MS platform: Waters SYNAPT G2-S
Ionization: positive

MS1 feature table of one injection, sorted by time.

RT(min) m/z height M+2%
22.43 916.224 4.9e2 -
22.43 570.462 3.0e2 -
22.44 171.151 3.5e2 -
22.44 338.967 2.8e2 -
22.44 104.994 2.5e2 -
22.44 342.726 2.6e2 -
22.47 240.234 4.8e2 -
22.47 330.255 4.0e2 -
22.47 540.452 3.6e2 -
22.47 828.566 3.0e2 -
22.47 124.026 2.8e2 -
22.47 129.104 4.9e2 -
22.47 477.269 3.0e2 -
22.47 361.366 2.6e2 -
22.48 545.340 3.0e2 -
22.48 304.299 2.6e2 -
22.49 560.342 2.7e2 -
22.50 468.399 4.3e2 -
22.50 337.290 4.1e2 -
22.50 762.530 2.7e2 -
22.51 932.189 3.8e2 -
22.51 274.180 2.8e2 -
22.51 309.330 3.4e2 -
22.51 517.290 3.0e2 -
22.52 917.222 2.6e2 -
22.52 386.750 4.8e2 -
22.52 628.512 3.3e2 -
22.53 463.315 4.2e2 -
22.53 469.398 2.6e2 -
22.53 951.295 3.7e2 -
22.53 337.362 3.3e2 -
22.53 560.331 3.1e2 -
22.53 330.257 2.9e2 -
22.53 762.532 2.6e2 -
22.53 504.324 4.6e2 -
22.53 612.370 3.0e2 -
22.53 866.205 2.9e2 -
22.53 558.328 2.7e2 -
22.54 628.503 4.7e2 -
22.54 505.273 4.3e2 -
